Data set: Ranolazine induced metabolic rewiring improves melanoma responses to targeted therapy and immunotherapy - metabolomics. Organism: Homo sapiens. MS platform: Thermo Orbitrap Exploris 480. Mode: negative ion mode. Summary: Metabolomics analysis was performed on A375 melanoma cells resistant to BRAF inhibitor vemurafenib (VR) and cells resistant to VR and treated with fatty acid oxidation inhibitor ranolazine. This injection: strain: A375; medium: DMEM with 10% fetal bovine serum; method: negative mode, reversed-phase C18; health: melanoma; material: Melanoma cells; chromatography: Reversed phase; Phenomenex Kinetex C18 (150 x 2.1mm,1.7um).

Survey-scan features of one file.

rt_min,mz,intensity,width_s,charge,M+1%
3.24,171.067,3.5e5,1,-,-
3.24,69.009,1.9e5,2,-,-
3.24,143.036,1.5e5,1,-,-
3.24,173.083,1.1e5,1,-,-
3.24,91.022,1.2e5,1,-,-
3.25,269.249,7.7e5,4,-,-
3.25,315.075,1.6e5,2,-,-
3.25,599.544,1.0e5,2,1,36
3.25,223.028,8.8e4,2,-,-
3.25,240.077,8.1e4,6,-,-
3.25,299.044,5.8e4,3,-,-
3.25,883.535,5.4e4,6,-,-
3.25,165.041,4.3e5,2,-,-
3.25,365.219,4.2e5,12,-,-
3.25,672.149,4.0e5,2,1,44
3.25,239.060,2.4e5,2,-,-
3.25,429.213,2.3e5,2,-,-
3.25,655.159,2.0e5,2,1,50
3.25,890.575,1.4e5,4,-,-
3.25,297.047,1.3e5,2,-,-
3.25,201.958,7.6e4,2,-,-
3.25,287.994,6.1e4,3,-,-
3.26,166.041,6.4e4,1,-,-
3.26,679.546,2.3e5,4,1,49
3.26,314.078,2.1e5,2,-,-
3.26,116.931,1.9e5,3,-,-
3.26,822.649,1.2e5,4,-,-
3.26,755.527,1.0e5,2,-,-
3.26,116.932,8.8e4,2,-,-
3.27,569.329,2.8e5,3,-,-
3.27,653.459,2.1e5,2,-,-
3.27,98.619,1.4e5,4,-,-
3.27,590.339,1.4e5,4,-,-
3.27,125.900,7.9e4,7,-,-
3.27,160.911,7.4e4,3,-,-
3.27,98.730,7.1e4,4,-,-
3.27,172.958,7.1e4,2,-,-
3.27,585.360,6.7e4,4,-,-
3.27,133.992,6.3e4,17,-,-
3.27,367.322,6.0e4,3,-,-
3.27,255.229,5.7e4,3,-,-
3.27,104.331,2.1e5,3,-,-
3.27,821.647,1.4e5,6,-,-
3.27,121.030,1.3e5,15,-,-
3.27,366.222,1.0e5,2,-,-
3.27,688.581,6.2e4,6,-,-
3.28,678.553,2.9e5,7,-,-
3.28,467.287,1.4e5,7,-,-
3.28,227.202,7.3e4,3,-,-
3.28,889.572,6.0e5,11,-,-
3.28,455.232,4.6e5,1,-,-
3.28,194.049,3.0e5,5,-,-
3.28,100.827,1.3e5,3,-,-
3.28,168.034,8.8e4,8,-,-
3.28,733.502,7.7e4,5,-,-
3.28,200.986,7.2e4,2,-,-
3.28,68.171,6.1e4,3,-,-
3.28,395.258,1.8e5,6,-,-
3.28,748.522,6.8e4,2,-,-
3.29,400.307,7.6e5,5,1,25
3.29,641.573,7.2e5,4,1,47
3.29,533.352,4.8e5,4,1,34
3.29,420.296,4.5e5,4,-,-
3.29,104.331,3.9e5,3,-,-
3.29,639.557,3.6e5,2,-,-
3.29,785.670,3.1e5,6,1,73
3.29,831.694,3.0e5,1,1,46
3.29,339.291,2.8e5,1,-,-
3.29,98.320,2.4e5,2,-,-
3.29,617.483,2.3e5,4,1,62
3.29,100.827,1.8e5,3,-,-
3.29,611.384,1.6e5,11,-,-
3.29,215.092,1.2e5,2,-,-
3.29,452.278,1.1e5,5,-,-
3.29,104.582,9.0e4,3,-,-
3.29,561.365,8.8e4,3,-,-
3.29,515.431,8.3e4,2,-,-
3.29,551.363,8.3e4,12,-,-
3.29,473.349,7.8e4,2,-,-
3.29,98.571,7.2e4,4,-,-
3.29,189.059,7.2e4,2,-,-
3.29,260.128,6.4e4,2,-,-
3.29,873.649,2.2e5,2,1,66
3.29,79.513,2.0e5,2,-,-
3.29,683.565,1.2e5,3,-,-
3.29,757.566,8.9e4,2,-,-
3.29,101.078,6.6e4,2,-,-
3.30,227.399,5.3e5,2,-,-
3.30,683.583,1.3e5,4,1,58
3.30,497.219,1.3e5,2,-,-
3.30,420.331,5.5e5,5,1,13
3.30,406.315,2.3e5,4,-,-
3.30,98.819,8.4e4,2,-,-
3.31,227.402,5.2e5,2,-,-
3.31,421.300,1.3e5,3,-,-
3.31,398.283,1.0e5,5,-,-
3.31,701.540,8.3e4,5,-,-
3.31,585.511,8.0e4,5,-,-
3.32,393.305,1.2e5,5,-,-
3.32,417.287,7.9e4,5,-,-
3.32,157.087,7.3e4,3,-,-
3.32,611.329,7.1e4,4,-,-
3.33,477.289,1.7e5,6,-,-
3.33,640.560,9.6e4,2,-,-
3.33,643.580,6.0e4,1,-,-
3.33,103.040,5.4e4,2,-,-
3.33,227.399,5.0e5,2,-,-
3.33,128.035,8.1e4,5,-,-
3.33,368.265,6.7e4,4,-,-
3.33,106.041,2.7e5,4,-,-
3.33,189.059,7.0e4,2,-,-
3.34,594.375,1.4e5,6,-,-
3.34,417.268,1.3e5,6,-,-
3.34,160.912,7.6e4,5,-,-
3.34,375.302,5.9e4,2,-,-
3.34,351.252,1.0e5,2,-,-
3.34,787.672,5.5e4,2,-,-
3.35,172.958,9.3e4,5,-,-
3.35,115.004,7.9e4,8,-,-
3.35,343.267,7.9e4,2,-,-
3.35,376.279,8.7e4,2,-,-
3.35,711.615,8.1e4,1,-,-
3.35,201.077,6.9e4,6,-,-
3.35,171.048,6.6e4,3,-,-
3.36,180.034,3.1e5,12,-,-
3.36,132.900,1.6e5,2,-,-
3.36,446.170,9.2e4,4,-,-
3.36,337.236,9.1e4,3,-,-
3.36,125.900,9.1e4,3,-,-
3.36,173.082,6.2e4,2,-,-
3.36,875.566,2.1e5,3,1,58
3.36,353.306,2.1e5,2,-,-
3.36,365.164,1.5e5,6,-,-
3.36,571.326,9.9e4,8,-,-
3.36,298.156,8.3e4,9,-,-
3.36,417.360,7.7e4,4,-,-
3.36,756.529,7.6e4,3,-,-
3.36,298.070,6.6e4,8,-,-
3.36,179.056,6.5e4,8,-,-
3.36,429.244,6.4e4,3,-,-
3.36,444.245,6.0e4,12,-,-
3.36,266.151,5.7e4,6,-,-
3.36,703.600,5.5e4,3,-,-
3.36,160.943,5.5e4,5,-,-
3.37,535.403,1.2e5,7,-,-
3.37,911.565,1.1e5,4,-,-
3.37,417.351,1.0e5,3,-,-
3.37,509.349,6.3e4,4,-,-
3.37,241.074,5.4e4,8,-,-
3.37,137.987,7.6e4,11,-,-
3.37,158.912,6.7e4,13,-,-
3.37,98.025,5.6e4,2,-,-
3.38,521.387,6.2e4,6,-,-
3.39,849.550,6.6e5,4,-,-
3.39,534.409,6.5e5,19,-,-
3.39,512.362,5.8e5,4,-,-
3.39,775.549,4.8e5,5,-,-
3.39,569.329,3.9e5,1,1,23
3.39,443.242,3.5e5,2,-,-
3.39,614.358,3.1e5,4,-,-
3.39,227.401,2.9e5,2,-,-
3.39,467.287,2.7e5,5,1,18
3.39,397.255,2.6e5,24,-,-
3.39,821.647,2.4e5,7,-,-
3.39,702.597,2.3e5,19,-,-
3.39,403.324,2.0e5,3,-,-
3.39,915.587,1.7e5,5,-,-
3.39,295.264,1.6e5,2,-,-
3.39,459.232,1.5e5,2,-,-
3.39,114.949,1.5e5,8,-,-
3.39,851.556,1.4e5,1,-,-
3.39,396.286,1.4e5,2,-,-
3.39,755.527,1.2e5,9,-,-
3.39,393.299,1.1e5,2,-,-
3.39,377.299,1.0e5,5,-,-
3.39,647.306,8.7e4,6,-,-
3.39,837.541,8.5e4,5,-,-
3.39,201.958,8.3e4,5,-,-
3.39,237.098,7.6e4,8,-,-
3.39,287.994,7.6e4,2,-,-
3.39,152.002,7.6e4,16,-,-
3.39,100.827,7.2e4,2,-,-
3.39,757.526,7.2e4,3,-,-
3.39,824.647,6.6e4,9,-,-
3.39,173.118,6.3e4,2,-,-
3.39,248.973,2.6e5,35,-,-
3.39,653.573,9.1e4,3,-,-
3.39,137.941,5.6e4,9,-,-
3.40,123.902,1.9e5,7,-,-
3.41,157.052,6.1e5,1,-,-
3.41,159.067,2.7e5,2,-,-
3.41,173.083,1.5e5,1,-,-
3.41,341.197,1.3e5,2,-,-
3.41,185.083,1.3e5,1,-,-
3.41,392.283,7.7e4,4,-,-
3.42,160.937,1.0e5,2,-,-
3.42,901.581,6.3e4,4,-,-
3.43,118.927,6.9e5,2,-,-
3.43,535.413,9.6e4,12,-,-
3.44,473.385,6.7e5,5,1,28
3.44,593.373,3.3e5,18,-,-
3.44,850.553,3.0e5,2,-,-
3.44,653.459,2.7e5,6,1,44
3.44,776.553,2.2e5,5,1,25
3.44,429.213,2.1e5,1,-,-
3.44,441.263,1.7e5,5,-,-
3.44,822.649,1.5e5,2,-,-
3.44,615.360,1.3e5,2,-,-
3.44,445.239,1.3e5,2,-,-
3.44,399.252,1.2e5,2,-,-
3.44,848.666,1.1e5,2,1,35
3.44,596.348,1.1e5,12,-,-
3.44,585.360,9.2e4,7,-,-
3.44,731.437,8.0e4,2,-,-
3.44,443.259,7.7e4,7,-,-
3.44,411.234,7.6e4,3,-,-
3.44,515.282,7.5e4,1,-,-
3.44,461.203,7.4e4,4,-,-
3.44,389.325,7.1e4,4,-,-
3.44,343.267,7.0e4,15,-,-
3.44,460.373,6.9e4,2,-,-
3.44,287.114,6.8e4,4,-,-
3.44,478.294,6.4e4,2,-,-
3.44,398.258,6.1e4,7,-,-
3.44,670.301,6.1e4,2,-,-
3.44,165.041,6.0e4,2,-,-
3.44,801.566,5.9e4,2,-,-
3.44,449.340,4.9e5,4,1,31
3.44,470.261,7.1e4,6,-,-
3.44,612.386,5.6e4,5,-,-
3.45,145.052,2.0e5,2,-,-
3.46,613.122,7.1e4,3,-,-
3.46,459.369,1.5e5,5,-,-
3.46,196.028,8.2e4,2,-,-
3.47,135.895,5.0e5,13,-,-
3.47,391.306,4.6e5,16,-,-
3.47,355.089,1.2e5,3,-,-
3.47,248.080,8.7e4,6,-,-
3.47,111.000,6.3e4,14,-,-
3.47,585.529,8.0e4,11,1,51
3.47,513.365,6.5e4,10,-,-
3.47,424.274,6.3e4,13,-,-
3.48,157.052,4.8e5,1,-,-
3.48,171.067,2.3e5,2,-,-
3.48,95.025,1.2e5,2,-,-
3.48,169.052,8.0e4,1,-,-
3.48,84.009,7.3e4,4,-,-
3.48,143.036,6.7e4,1,-,-
3.49,701.594,3.8e5,13,-,-
3.49,704.569,2.4e5,11,1,53
3.49,68.996,1.5e5,19,-,-
3.49,485.271,1.3e5,20,-,-
3.49,823.645,1.2e5,11,-,-
3.49,680.478,9.3e4,8,-,-
3.49,376.279,6.5e4,4,-,-
3.49,119.947,2.6e5,14,-,-
3.49,149.995,7.5e4,14,-,-
3.49,306.201,6.0e4,15,-,-
3.49,223.020,5.8e4,13,-,-
3.50,302.073,5.5e4,11,-,-
3.50,227.401,1.6e5,1,-,-
3.50,544.450,7.1e4,6,-,-
3.51,106.041,4.2e5,1,-,-
3.51,655.385,2.9e5,2,1,42
3.51,366.250,1.0e5,15,-,-
3.52,121.944,9.2e4,14,-,-
3.52,641.370,1.6e5,2,1,36
3.52,146.966,1.6e5,11,-,-
3.52,713.300,1.0e5,2,1,49
3.52,658.360,9.3e4,2,-,-
3.53,631.341,2.4e5,3,1,45
3.53,143.991,1.4e5,13,-,-
3.53,369.301,6.9e4,3,-,-
3.54,118.927,6.7e5,3,-,-
3.54,106.041,5.6e5,1,-,-
3.54,107.036,7.7e4,2,-,-
3.55,127.001,5.3e5,9,-,-
3.55,538.378,5.5e4,6,-,-
3.55,251.060,3.5e5,2,-,-
3.55,473.116,1.3e5,3,1,30
3.55,687.141,7.1e4,4,1,44
3.55,223.028,7.1e4,2,-,-
3.55,114.936,6.2e4,5,-,-
3.56,366.269,7.1e5,19,1,8
3.56,92.928,3.2e5,21,-,-
3.56,239.060,1.3e5,6,-,-
3.56,198.932,7.2e4,1,-,-
3.57,128.010,4.9e5,4,-,-
3.57,391.315,3.0e5,19,-,-
3.57,227.398,1.9e5,2,-,-
3.57,80.975,6.6e4,18,-,-
3.57,162.914,5.4e4,5,-,-
3.58,227.401,2.1e5,5,-,-
3.58,201.906,1.8e5,13,-,-
3.58,392.309,1.1e5,12,-,-
3.58,669.299,1.1e5,9,-,-
3.58,159.939,4.8e5,28,1,10
3.58,218.852,5.8e4,7,-,-
3.58,218.965,5.5e4,9,-,-
3.59,156.945,2.0e5,28,-,-
3.59,367.244,1.8e5,16,-,-
3.59,256.846,1.8e5,5,-,-
3.59,217.854,1.8e5,11,-,-
3.59,407.293,1.4e5,3,-,-
3.59,214.859,9.3e4,6,-,-
3.59,196.028,7.7e4,3,-,-
3.59,431.338,1.7e5,3,1,36
3.59,501.416,1.3e5,6,1,33
3.59,176.884,8.4e4,7,-,-
3.60,161.914,2.9e5,23,-,-
3.60,200.986,8.4e4,14,-,-
3.60,118.970,1.3e5,14,-,-
3.60,130.957,8.0e4,18,-,-
3.60,259.013,6.2e4,6,-,-
3.60,409.291,5.8e4,3,-,-
3.60,408.297,5.5e4,2,-,-
3.60,99.926,1.5e5,19,-,-
3.61,174.887,2.2e5,11,-,-
3.61,145.052,2.2e5,1,-,-
3.61,477.372,1.4e5,6,-,-
3.61,229.067,9.1e4,20,-,-
3.61,487.401,5.4e4,7,-,-
3.62,112.986,5.2e5,7,-,-
3.63,132.900,2.3e5,19,-,-
3.64,135.895,4.9e5,7,-,-
3.64,94.925,2.2e5,15,-,-
3.64,145.963,2.1e5,73,-,-
3.64,446.375,1.9e5,3,-,-
3.64,70.816,1.1e5,2,-,-
3.64,153.869,9.4e4,9,-,-
3.64,401.141,8.4e4,3,-,-
3.64,367.270,6.3e4,8,-,-
3.64,131.036,6.0e5,1,-,-
3.64,65.015,5.1e5,1,-,-
3.64,95.025,1.2e5,2,-,-
3.64,345.282,8.2e4,4,-,-
3.64,119.035,6.7e4,4,-,-
3.65,589.518,5.9e5,2,1,37
3.65,341.223,5.6e5,3,1,25
3.65,641.573,3.1e5,3,1,53
3.65,423.182,2.2e5,4,1,22
3.65,137.892,1.7e5,19,-,-
3.65,158.950,8.3e4,4,-,-
3.65,429.213,7.5e4,2,-,-
3.65,434.264,7.1e4,4,-,-
3.65,759.509,6.8e4,18,-,-
3.65,817.623,6.2e4,4,1,75
3.65,138.890,5.5e4,6,-,-
3.65,275.054,7.7e5,21,-,-
3.65,319.241,7.6e5,3,1,18
3.65,445.372,6.6e5,4,-,-
3.65,329.270,6.4e5,3,1,19
3.65,351.252,5.7e5,4,-,-
3.65,757.657,4.9e5,4,1,65
3.65,419.151,3.5e5,7,1,14
3.65,227.399,3.1e5,2,-,-
3.65,589.469,2.8e5,4,-,-
3.65,523.349,2.5e5,4,1,27
3.65,70.816,1.6e5,2,-,-
3.65,383.189,1.6e5,1,-,-
3.65,256.997,1.3e5,13,-,-
3.65,68.174,1.3e5,3,-,-
3.65,691.537,1.1e5,2,-,-
3.65,513.355,9.7e4,3,-,-
3.65,276.054,9.7e4,2,-,-
3.65,925.845,8.3e4,4,1,62
3.65,215.033,7.6e4,7,-,-
3.65,835.634,6.2e4,3,-,-
3.65,641.590,6.0e4,5,1,50
3.65,347.094,5.8e4,11,-,-
3.65,155.866,5.6e4,11,-,-
3.65,344.175,5.6e4,16,-,-
3.65,157.052,7.7e5,2,-,-
3.65,171.068,5.1e5,2,-,-
3.65,159.067,4.6e5,2,-,-
3.65,66.010,3.7e5,2,-,-
3.65,68.014,2.9e5,2,-,-
3.65,99.020,1.8e5,2,-,-
3.65,173.083,1.2e5,2,-,-
3.65,185.083,1.1e5,2,-,-
3.65,169.052,9.7e4,2,-,-
3.65,96.009,9.1e4,2,-,-
3.66,368.242,9.3e4,4,-,-
3.66,590.472,8.4e4,5,-,-
3.67,227.401,2.2e5,2,-,-
3.67,342.173,6.1e4,14,-,-
3.68,277.051,3.1e5,20,-,-
3.68,418.344,6.4e4,11,-,-
3.69,87.009,4.7e5,9,-,-
3.69,343.171,3.9e5,19,-,-
3.69,658.360,2.6e5,2,1,31
3.69,879.636,2.5e5,2,1,64
3.69,276.058,6.4e4,14,-,-
3.69,641.370,5.0e5,2,1,38
3.69,309.280,4.6e5,3,1,24
3.69,713.300,4.4e5,3,1,50
3.69,154.966,2.5e5,10,-,-
3.69,366.222,9.2e4,7,-,-
3.69,441.263,5.9e4,10,-,-
3.69,421.148,1.1e5,4,-,-
